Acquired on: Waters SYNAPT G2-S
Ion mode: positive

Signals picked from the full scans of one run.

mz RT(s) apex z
813.9148 603 2.6e3 -
763.9752 603 2.4e3 -
738.4652 606 9.1e3 -
771.4913 606 5.7e3 -
784.5095 606 4.4e3 -
736.4762 606 4.1e3 -
774.9847 606 4.0e3 -
729.2864 606 2.2e3 -
734.4576 610 7.7e3 -
763.4856 610 6.8e3 -
787.4919 610 6.7e3 -
750.4646 610 6.7e3 -
770.4833 610 5.9e3 -
727.4687 610 5.9e3 -
747.4694 610 5.9e3 -
692.4255 610 5.6e3 -
712.6345 610 4.3e3 -
758.4800 610 4.3e3 -
647.4035 610 4.3e3 -
684.4292 610 4.3e3 -
733.4715 610 4.2e3 -
733.0521 610 4.2e3 -
765.4703 610 4.0e3 -
779.6812 610 3.9e3 -
751.4886 610 3.8e3 -
700.6328 610 3.7e3 -
715.9496 610 3.7e3 -
806.5171 610 3.4e3 -
787.2985 610 3.4e3 -
758.0833 610 2.9e3 -
748.4606 610 2.9e3 -
775.8893 610 2.6e3 -
770.6750 610 2.6e3 -
703.4365 615 6.9e3 -
797.4885 615 6.8e3 -
762.2699 615 4.8e3 -
836.5237 615 4.8e3 -
789.4980 615 4.6e3 -
828.5195 615 4.5e3 -
728.8658 615 4.1e3 -
766.8852 615 3.7e3 -
705.4537 615 3.6e3 -
648.4013 615 3.4e3 -
773.6668 615 3.3e3 -
799.0086 615 3.2e3 -
683.4151 615 2.9e3 -
759.2792 615 2.8e3 -
683.4397 615 2.5e3 -
700.4485 618 5.4e3 -
741.4662 623 8.4e3 1
677.4171 623 5.3e3 -
739.4742 623 5.3e3 -
705.4433 623 5.0e3 1
732.6527 623 4.7e3 -
782.6810 623 4.4e3 -
690.2526 623 3.9e3 -
751.4780 623 3.8e3 -
735.6488 623 3.7e3 -
723.9499 623 3.5e3 -
552.3995 623 3.4e3 -
701.9340 623 3.4e3 -
710.4465 623 3.2e3 -
689.2616 623 3.1e3 -
831.5302 623 3.0e3 -
785.6831 623 3.0e3 -
722.2673 623 2.6e3 -
284.2937 627 6.9e4 -
735.4586 627 7.0e3 -
708.4484 627 6.3e3 -
711.4488 627 5.8e3 -
728.4585 627 5.8e3 -
685.4313 627 5.6e3 -
706.4375 627 5.4e3 -
768.4833 627 4.2e3 -
723.6533 627 4.2e3 -
849.5334 627 4.1e3 -
715.2471 627 3.9e3 -
687.4249 627 3.8e3 -
718.0462 627 3.4e3 -
765.2696 627 3.4e3 -
694.9277 627 3.4e3 -
652.4123 627 3.3e3 -
672.9147 627 3.3e3 -
745.9611 627 3.2e3 -
711.9391 627 3.2e3 3
760.6833 627 3.0e3 -
690.0912 627 2.8e3 -
781.2967 627 2.7e3 -
718.4530 632 7.9e3 -
696.4390 632 7.2e3 -
744.4695 632 7.1e3 2
687.4387 632 6.0e3 -
707.4552 632 5.3e3 -
664.4236 632 5.0e3 -
802.5142 632 4.7e3 -
809.5246 632 3.9e3 -
781.9895 632 3.9e3 2
738.6533 632 3.9e3 -
738.4535 632 3.8e3 -
780.5072 632 3.7e3 -
843.5277 632 3.4e3 -
697.1019 632 3.4e3 -
697.2683 632 3.0e3 -
804.0075 632 2.8e3 -
772.2929 632 2.6e3 -
746.2732 632 2.4e3 -
747.0663 632 2.3e3 -
764.4789 636 4.8e3 -
772.4951 636 3.2e3 -
830.5305 636 2.4e3 -
726.4532 639 5.9e3 -
695.4494 639 4.6e3 -
736.4661 639 3.9e3 -
675.4251 639 3.2e3 -
725.4700 639 2.9e3 -
733.4509 639 2.9e3 -
727.9619 639 2.8e3 -
770.9868 639 2.6e3 -
785.0929 639 2.4e3 -
728.6628 639 2.0e3 -
709.2427 644 4.7e3 -
748.4725 644 3.8e3 -
800.4958 644 3.4e3 -
816.5119 644 3.1e3 -
821.5206 644 2.7e3 -
746.8720 644 2.7e3 -
790.4914 644 2.6e3 -
716.8602 644 2.4e3 -
817.5012 644 2.4e3 -
722.9588 644 1.9e3 -
762.9826 644 1.8e3 -
712.4558 648 5.5e3 -
729.4584 648 5.4e3 -
740.4628 648 4.7e3 -
716.4476 648 4.4e3 -
720.4564 648 4.3e3 -
683.4261 648 3.1e3 -
720.8477 648 3.0e3 -
721.2461 648 2.7e3 -
643.4023 648 2.5e3 -
755.2944 648 2.4e3 -
778.4823 648 2.3e3 -
758.6781 648 2.2e3 -
749.8681 648 2.2e3 -
763.9806 648 1.8e3 -
749.4726 652 3.7e3 -
750.4724 652 3.4e3 -
789.4930 652 2.9e3 -
778.4964 652 2.7e3 -
638.3952 652 2.6e3 -
774.4801 652 2.6e3 -
692.2636 652 2.5e3 -
709.2739 652 2.5e3 -
758.4947 652 2.5e3 -
635.3972 652 2.2e3 -
767.2833 652 2.2e3 -
659.4171 652 2.1e3 -
791.5121 652 2.1e3 -
689.4511 652 1.8e3 -
785.5003 656 3.2e3 1
765.4969 661 3.7e3 -
702.4479 661 3.4e3 -
768.2987 661 3.0e3 -
736.4804 661 3.0e3 -
805.5120 661 2.6e3 -
674.4301 661 2.4e3 -
788.4972 661 2.4e3 -
743.0739 661 2.3e3 -
700.4504 661 2.3e3 -
810.5252 661 2.3e3 -
823.5204 661 2.1e3 -
681.4407 661 1.9e3 -
173.0783 661 1.9e3 -
807.3120 661 1.7e3 -
772.4849 665 4.1e3 -
741.4693 665 4.0e3 -
722.4604 665 3.6e3 -
690.4397 665 3.2e3 -
739.4767 665 2.7e3 -
704.4538 665 2.6e3 -
708.9461 665 2.5e3 2
808.5162 665 2.1e3 -
644.4070 665 2.1e3 -
740.9680 665 2.0e3 -
848.5370 665 2.0e3 -
730.2953 665 1.8e3 -
715.0447 665 1.7e3 -
798.5129 668 3.5e3 -
677.4183 668 3.2e3 -
744.2597 668 2.9e3 -
785.4916 668 2.9e3 -
760.4856 668 2.7e3 -
742.8031 668 2.3e3 -
723.4455 668 2.1e3 -
711.6058 668 1.8e3 -
735.2600 668 1.8e3 -
312.3255 673 1.4e6 -
738.4568 673 3.0e3 -
732.4634 673 2.9e3 -
670.4240 673 2.9e3 1
